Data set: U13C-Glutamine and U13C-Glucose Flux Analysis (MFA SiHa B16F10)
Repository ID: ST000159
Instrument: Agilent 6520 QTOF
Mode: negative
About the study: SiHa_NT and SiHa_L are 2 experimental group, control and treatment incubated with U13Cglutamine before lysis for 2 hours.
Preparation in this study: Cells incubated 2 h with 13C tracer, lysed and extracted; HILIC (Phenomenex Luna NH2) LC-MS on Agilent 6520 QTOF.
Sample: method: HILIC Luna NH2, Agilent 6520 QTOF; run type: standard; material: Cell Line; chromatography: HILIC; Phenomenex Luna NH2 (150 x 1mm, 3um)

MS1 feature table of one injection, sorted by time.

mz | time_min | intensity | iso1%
235.111 | 19.07 | 1.0e3 | -
275.880 | 19.07 | 8.3e2 | -
465.285 | 19.08 | 9.9e2 | -
310.988 | 19.08 | 7.4e2 | -
304.172 | 19.10 | 8.8e2 | -
491.307 | 19.10 | 7.9e2 | -
477.840 | 19.12 | 1.2e3 | -
261.126 | 19.12 | 9.7e2 | -
358.883 | 19.12 | 8.3e2 | -
285.051 | 19.12 | 8.0e2 | -
418.247 | 19.12 | 7.7e2 | -
288.954 | 19.12 | 7.5e2 | -
176.044 | 19.13 | 1.7e3 | -
612.785 | 19.13 | 1.4e3 | -
285.047 | 19.13 | 8.6e2 | -
682.787 | 19.13 | 7.2e2 | -
233.046 | 19.15 | 1.4e3 | -
157.125 | 19.15 | 8.3e2 | -
366.930 | 19.15 | 8.2e2 | -
361.187 | 19.17 | 1.1e3 | -
312.981 | 19.17 | 7.8e2 | -
117.928 | 19.17 | 7.8e2 | -
288.918 | 19.18 | 1.2e3 | -
404.232 | 19.18 | 1.2e3 | -
364.887 | 19.18 | 9.2e2 | -
457.291 | 19.20 | 7.4e2 | -
311.901 | 19.22 | 1.6e3 | -
275.108 | 19.22 | 1.2e3 | -
208.070 | 19.22 | 1.1e3 | -
143.107 | 19.22 | 1.1e3 | -
141.016 | 19.22 | 9.8e2 | -
276.881 | 19.22 | 9.0e2 | -
551.818 | 19.22 | 8.1e2 | -
419.086 | 19.22 | 7.9e2 | -
434.292 | 19.23 | 1.1e3 | -
595.781 | 19.23 | 9.2e2 | -
255.232 | 19.23 | 7.7e2 | -
1041.041 | 19.25 | 9.3e2 | -
193.056 | 19.25 | 8.0e2 | -
214.915 | 19.27 | 1.8e3 | -
211.077 | 19.27 | 8.5e2 | -
424.559 | 19.27 | 8.5e2 | -
254.906 | 19.28 | 1.0e3 | -
254.951 | 19.28 | 7.8e2 | -
499.843 | 19.30 | 1.0e3 | -
260.916 | 19.32 | 1.0e3 | -
445.290 | 19.32 | 9.0e2 | -
265.004 | 19.33 | 1.4e3 | -
380.902 | 19.33 | 9.0e2 | -
320.062 | 19.33 | 8.3e2 | -
195.068 | 19.33 | 7.9e2 | -
407.275 | 19.33 | 7.6e2 | -
404.232 | 19.35 | 1.2e3 | -
255.233 | 19.35 | 1.1e3 | -
285.096 | 19.35 | 1.1e3 | -
322.927 | 19.35 | 8.9e2 | -
233.050 | 19.37 | 1.1e3 | -
453.539 | 19.38 | 1.0e3 | -
376.858 | 19.38 | 8.4e2 | -
261.129 | 19.38 | 7.7e2 | -
275.882 | 19.42 | 1.3e3 | -
419.086 | 19.42 | 1.2e3 | -
434.040 | 19.42 | 1.2e3 | -
288.909 | 19.42 | 1.2e3 | -
435.279 | 19.42 | 1.1e3 | -
438.964 | 19.42 | 7.5e2 | -
472.530 | 19.43 | 1.5e3 | -
434.539 | 19.43 | 1.1e3 | -
304.169 | 19.43 | 1.1e3 | -
811.122 | 19.43 | 9.6e2 | -
318.149 | 19.43 | 9.3e2 | -
453.534 | 19.43 | 8.0e2 | -
516.803 | 19.43 | 8.0e2 | -
408.012 | 19.45 | 8.3e2 | -
260.920 | 19.47 | 8.8e2 | -
501.533 | 19.47 | 8.4e2 | -
415.044 | 19.48 | 1.5e3 | -
253.021 | 19.48 | 1.3e3 | -
832.083 | 19.48 | 1.2e3 | -
271.098 | 19.48 | 1.1e3 | -
529.523 | 19.48 | 9.1e2 | -
658.792 | 19.48 | 8.2e2 | -
336.027 | 19.48 | 7.8e2 | -
270.933 | 19.48 | 7.3e2 | -
382.552 | 19.50 | 1.6e3 | -
360.964 | 19.50 | 1.1e3 | -
728.150 | 19.50 | 9.2e2 | -
502.517 | 19.50 | 8.3e2 | -
511.519 | 19.52 | 1.6e3 | -
192.069 | 19.52 | 1.3e3 | -
141.015 | 19.52 | 1.1e3 | -
490.540 | 19.52 | 9.0e2 | -
502.837 | 19.52 | 8.2e2 | -
418.251 | 19.52 | 7.4e2 | -
339.991 | 19.52 | 7.2e2 | -
311.903 | 19.53 | 1.8e3 | -
159.893 | 19.53 | 1.3e3 | -
157.124 | 19.53 | 1.2e3 | -
465.284 | 19.53 | 1.0e3 | -
372.967 | 19.55 | 1.0e3 | -
340.964 | 19.55 | 9.1e2 | -
361.190 | 19.55 | 8.5e2 | -
473.029 | 19.55 | 8.3e2 | -
317.892 | 19.55 | 7.4e2 | -
332.017 | 19.57 | 1.4e3 | -
265.004 | 19.57 | 1.2e3 | -
432.833 | 19.57 | 1.2e3 | -
450.290 | 19.57 | 1.0e3 | -
665.041 | 19.57 | 1.0e3 | -
294.990 | 19.57 | 9.6e2 | -
379.909 | 19.57 | 7.5e2 | -
476.312 | 19.57 | 7.3e2 | -
459.309 | 19.58 | 1.5e3 | -
372.972 | 19.58 | 9.8e2 | -
463.280 | 19.58 | 9.8e2 | -
444.946 | 19.58 | 8.6e2 | -
330.900 | 19.58 | 7.3e2 | -
312.985 | 19.60 | 9.4e2 | -
478.846 | 19.60 | 9.3e2 | -
340.979 | 19.60 | 7.9e2 | -
337.062 | 19.60 | 7.9e2 | -
270.938 | 19.60 | 7.6e2 | -
596.804 | 19.62 | 1.2e3 | -
798.084 | 19.62 | 9.7e2 | -
217.099 | 19.62 | 8.8e2 | -
492.801 | 19.62 | 8.5e2 | -
397.046 | 19.62 | 7.6e2 | -
351.864 | 19.65 | 9.9e2 | -
437.972 | 19.65 | 8.2e2 | -
443.022 | 19.67 | 9.6e2 | -
519.329 | 19.67 | 7.6e2 | -
423.273 | 19.68 | 1.3e3 | -
489.297 | 19.68 | 8.2e2 | -
193.054 | 19.70 | 1.1e3 | -
285.047 | 19.70 | 8.9e2 | -
429.836 | 19.70 | 7.3e2 | -
273.006 | 19.72 | 8.8e2 | -
658.786 | 19.72 | 7.2e2 | -
134.972 | 19.73 | 1.4e3 | -
551.817 | 19.75 | 1.1e3 | -
122.967 | 19.75 | 7.6e2 | -
450.287 | 19.75 | 7.5e2 | -
639.783 | 19.77 | 1.1e3 | -
463.276 | 19.78 | 9.3e2 | -
141.018 | 19.78 | 7.7e2 | -
461.290 | 19.80 | 1.6e3 | -
407.269 | 19.80 | 8.5e2 | -
177.897 | 19.82 | 1.2e3 | -
233.045 | 19.82 | 1.1e3 | -
253.019 | 19.82 | 1.1e3 | -
260.921 | 19.82 | 8.6e2 | -
235.114 | 19.82 | 8.3e2 | -
463.284 | 19.82 | 7.5e2 | -
278.152 | 19.82 | 7.3e2 | -
259.923 | 19.83 | 1.4e3 | -
491.801 | 19.83 | 1.0e3 | -
437.967 | 19.83 | 9.8e2 | -
285.098 | 19.83 | 9.3e2 | -
261.128 | 19.83 | 8.6e2 | -
516.803 | 19.87 | 1.2e3 | -
152.931 | 19.87 | 1.1e3 | -
214.913 | 19.88 | 1.8e3 | -
276.878 | 19.88 | 9.0e2 | -
640.780 | 19.88 | 7.9e2 | -
211.080 | 19.88 | 7.9e2 | -
435.278 | 19.90 | 1.4e3 | -
255.232 | 19.90 | 8.5e2 | -
438.963 | 19.90 | 8.3e2 | -
193.058 | 19.90 | 8.3e2 | -
683.796 | 19.90 | 7.6e2 | -
745.086 | 19.92 | 1.0e3 | -
235.111 | 19.92 | 8.6e2 | -
581.812 | 19.92 | 7.6e2 | -
382.545 | 19.93 | 1.7e3 | -
270.888 | 19.93 | 1.1e3 | -
379.905 | 19.93 | 8.4e2 | -
519.330 | 19.93 | 8.0e2 | -
168.965 | 19.93 | 7.7e2 | -
597.816 | 19.93 | 7.7e2 | -
372.040 | 19.98 | 1.3e3 | -
432.829 | 19.98 | 1.2e3 | -
157.122 | 19.98 | 9.5e2 | -
177.040 | 19.98 | 9.5e2 | -
519.325 | 19.98 | 8.1e2 | -
391.245 | 19.98 | 7.8e2 | -
288.912 | 20.00 | 1.4e3 | -
491.301 | 20.00 | 9.4e2 | -
630.789 | 20.00 | 8.5e2 | -
520.847 | 20.02 | 1.6e3 | -
143.108 | 20.02 | 1.1e3 | -
270.887 | 20.02 | 1.0e3 | -
186.974 | 20.03 | 1.4e3 | -
275.105 | 20.03 | 1.2e3 | -
157.125 | 20.03 | 9.8e2 | -
376.855 | 20.03 | 8.2e2 | -
152.929 | 20.03 | 8.1e2 | -
276.927 | 20.03 | 7.4e2 | -
596.804 | 20.05 | 1.4e3 | -
551.819 | 20.05 | 1.1e3 | -
98.952 | 20.07 | 1.2e3 | -
217.100 | 20.07 | 9.1e2 | -
210.930 | 20.08 | 1.3e3 | -
320.885 | 20.08 | 8.0e2 | -
347.211 | 20.10 | 8.6e2 | -
137.936 | 20.12 | 1.8e3 | -
334.144 | 20.12 | 7.7e2 | -
700.789 | 20.13 | 7.6e2 | -
265.002 | 20.15 | 1.3e3 | -
492.801 | 20.15 | 9.3e2 | -
437.968 | 20.15 | 7.5e2 | -
364.892 | 20.17 | 7.7e2 | -
254.956 | 20.17 | 7.7e2 | -
235.179 | 20.17 | 7.5e2 | -
432.264 | 20.18 | 1.5e3 | -
473.289 | 20.18 | 1.2e3 | -
253.021 | 20.18 | 1.1e3 | -
551.812 | 20.18 | 1.0e3 | -
607.386 | 20.18 | 8.6e2 | -
363.203 | 20.18 | 7.6e2 | -
288.918 | 20.20 | 1.2e3 | -
493.319 | 20.20 | 1.0e3 | -
285.100 | 20.20 | 9.5e2 | -
593.784 | 20.20 | 7.8e2 | -
233.048 | 20.22 | 1.2e3 | -
417.269 | 20.22 | 7.3e2 | -
195.031 | 20.23 | 1.7e3 | -
254.907 | 20.25 | 1.2e3 | -
537.813 | 20.25 | 1.0e3 | -
261.125 | 20.25 | 8.3e2 | -
516.801 | 20.27 | 9.3e2 | -
235.113 | 20.27 | 8.9e2 | -
621.831 | 20.27 | 8.0e2 | -
477.299 | 20.27 | 7.9e2 | -
155.060 | 20.28 | 1.1e3 | -
157.123 | 20.28 | 1.1e3 | -
198.956 | 20.28 | 1.1e3 | -
465.288 | 20.28 | 9.2e2 | -
489.295 | 20.30 | 9.7e2 | -
376.857 | 20.30 | 8.3e2 | -
318.149 | 20.32 | 1.2e3 | -
347.210 | 20.32 | 8.8e2 | -
457.287 | 20.33 | 7.8e2 | -
288.911 | 20.35 | 9.7e2 | -
196.994 | 20.35 | 7.4e2 | -
277.123 | 20.35 | 7.3e2 | -
442.870 | 20.37 | 1.4e3 | -
400.864 | 20.37 | 1.0e3 | -
317.890 | 20.37 | 8.3e2 | -
597.814 | 20.37 | 8.1e2 | -
233.044 | 20.38 | 1.2e3 | -
351.861 | 20.38 | 1.1e3 | -
263.472 | 20.38 | 9.8e2 | -
339.895 | 20.40 | 1.3e3 | -
152.930 | 20.40 | 9.6e2 | -
346.055 | 20.40 | 8.5e2 | -
273.007 | 20.40 | 7.6e2 | -
459.307 | 20.42 | 1.4e3 | -
304.169 | 20.42 | 1.2e3 | -
176.975 | 20.42 | 9.8e2 | -
447.998 | 20.42 | 9.7e2 | -
716.766 | 20.42 | 8.1e2 | -
294.988 | 20.42 | 7.4e2 | -
475.033 | 20.42 | 7.2e2 | -
260.919 | 20.43 | 1.3e3 | -
177.034 | 20.43 | 8.4e2 | -
418.251 | 20.43 | 8.3e2 | -
459.828 | 20.45 | 8.3e2 | -
597.820 | 20.45 | 7.7e2 | -
134.048 | 20.45 | 7.6e2 | -
175.954 | 20.45 | 7.5e2 | -
390.252 | 20.47 | 1.4e3 | -
640.781 | 20.47 | 1.1e3 | -
759.771 | 20.47 | 7.9e2 | -
120.037 | 20.48 | 1.6e3 | -
1041.038 | 20.48 | 1.4e3 | -
655.792 | 20.48 | 1.4e3 | -
691.977 | 20.48 | 1.0e3 | -
379.909 | 20.48 | 9.8e2 | -
338.986 | 20.48 | 8.7e2 | -
493.316 | 20.48 | 7.7e2 | -
475.303 | 20.50 | 1.6e3 | 47
434.289 | 20.50 | 9.8e2 | -
544.848 | 20.50 | 7.4e2 | -
233.047 | 20.52 | 1.4e3 | -
138.934 | 20.52 | 1.3e3 | -
397.043 | 20.52 | 1.1e3 | -
270.889 | 20.52 | 9.7e2 | -
361.190 | 20.52 | 9.5e2 | -
406.543 | 20.52 | 8.0e2 | -
283.264 | 20.52 | 7.8e2 | -
690.763 | 20.53 | 9.0e2 | -
275.879 | 20.55 | 1.1e3 | -
438.957 | 20.55 | 7.7e2 | -
235.113 | 20.57 | 1.0e3 | -
613.785 | 20.58 | 1.1e3 | -
514.946 | 20.60 | 1.4e3 | -
210.927 | 20.60 | 1.2e3 | -
516.807 | 20.60 | 1.1e3 | -
337.060 | 20.60 | 9.5e2 | -
356.994 | 20.62 | 1.4e3 | -
516.798 | 20.63 | 9.9e2 | -
684.784 | 20.63 | 7.3e2 | -
276.880 | 20.65 | 1.0e3 | -
493.317 | 20.65 | 9.1e2 | -
150.935 | 20.67 | 1.3e3 | -
435.281 | 20.67 | 1.2e3 | -
138.936 | 20.67 | 1.2e3 | -
448.270 | 20.67 | 1.2e3 | -
288.911 | 20.67 | 1.1e3 | -
347.211 | 20.67 | 9.1e2 | -
489.298 | 20.67 | 7.8e2 | -
319.889 | 20.67 | 7.3e2 | -
217.100 | 20.68 | 8.1e2 | -
475.035 | 20.68 | 7.4e2 | -
275.014 | 20.70 | 8.0e2 | -
450.292 | 20.72 | 9.0e2 | -
146.028 | 20.72 | 7.9e2 | -
233.042 | 20.73 | 1.3e3 | -
98.953 | 20.73 | 1.2e3 | -
699.795 | 20.73 | 1.0e3 | -
607.381 | 20.73 | 8.7e2 | -
461.290 | 20.75 | 1.3e3 | -
400.862 | 20.75 | 1.2e3 | -
434.971 | 20.75 | 1.1e3 | -
120.035 | 20.75 | 8.4e2 | -
457.290 | 20.75 | 7.4e2 | -
276.929 | 20.75 | 7.3e2 | -
434.292 | 20.77 | 1.1e3 | -
285.099 | 20.77 | 1.1e3 | -
285.047 | 20.77 | 1.1e3 | -
406.247 | 20.77 | 1.0e3 | -
459.832 | 20.77 | 9.8e2 | -
312.984 | 20.77 | 9.6e2 | -
614.783 | 20.78 | 9.9e2 | -
210.930 | 20.80 | 9.8e2 | -
276.881 | 20.80 | 9.3e2 | -
138.938 | 20.82 | 1.0e3 | -
444.952 | 20.82 | 8.0e2 | -
271.097 | 20.83 | 8.9e2 | -
465.285 | 20.83 | 8.1e2 | -
295.889 | 20.85 | 8.7e2 | -
759.764 | 20.85 | 7.5e2 | -
550.768 | 20.87 | 1.3e3 | -
141.015 | 20.87 | 1.0e3 | -
630.794 | 20.88 | 1.1e3 | -
562.818 | 20.88 | 8.2e2 | -
193.058 | 20.88 | 8.0e2 | -
275.106 | 20.90 | 1.3e3 | -
210.927 | 20.90 | 1.3e3 | -
597.822 | 20.90 | 1.2e3 | -
208.070 | 20.90 | 1.1e3 | -
176.972 | 20.90 | 9.6e2 | -
381.899 | 20.90 | 7.4e2 | -
448.266 | 20.92 | 1.0e3 | -
407.273 | 20.92 | 7.5e2 | -
595.796 | 20.93 | 1.4e3 | -
700.796 | 20.93 | 1.3e3 | -
516.806 | 20.93 | 1.2e3 | -
356.992 | 20.93 | 1.2e3 | -
551.816 | 20.93 | 1.2e3 | -
491.803 | 20.93 | 1.1e3 | -
193.056 | 20.93 | 9.6e2 | -
339.898 | 20.95 | 1.6e3 | -
681.793 | 20.95 | 1.2e3 | -
265.004 | 20.95 | 1.1e3 | -
211.078 | 20.95 | 8.4e2 | -
276.932 | 20.97 | 7.4e2 | -
406.249 | 20.98 | 9.2e2 | -
450.286 | 20.98 | 7.7e2 | -
320.886 | 20.98 | 7.4e2 | -
196.990 | 21.00 | 9.3e2 | -
736.772 | 21.00 | 7.2e2 | -
138.936 | 21.02 | 1.4e3 | -
593.786 | 21.03 | 9.5e2 | -
317.888 | 21.03 | 8.6e2 | -
502.837 | 21.05 | 1.4e3 | -
489.296 | 21.05 | 7.4e2 | -
734.768 | 21.07 | 1.5e3 | -
400.861 | 21.08 | 1.1e3 | -
607.377 | 21.08 | 8.0e2 | -
733.767 | 21.08 | 7.5e2 | -
168.962 | 21.08 | 7.2e2 | -
253.021 | 21.10 | 1.1e3 | -
198.953 | 21.10 | 8.9e2 | -
698.761 | 21.10 | 7.5e2 | -
418.250 | 21.10 | 7.2e2 | -
406.247 | 21.12 | 9.4e2 | -
334.145 | 21.12 | 7.3e2 | -
233.043 | 21.13 | 1.3e3 | -
376.858 | 21.13 | 1.0e3 | -
361.195 | 21.13 | 7.9e2 | -
615.784 | 21.13 | 7.6e2 | -
463.992 | 21.15 | 1.4e3 | -
263.100 | 21.15 | 7.2e2 | -
176.975 | 21.17 | 1.2e3 | -
463.280 | 21.17 | 9.9e2 | -
254.958 | 21.17 | 9.3e2 | -
304.168 | 21.17 | 8.4e2 | -
544.845 | 21.17 | 7.9e2 | -
210.930 | 21.18 | 9.8e2 | -
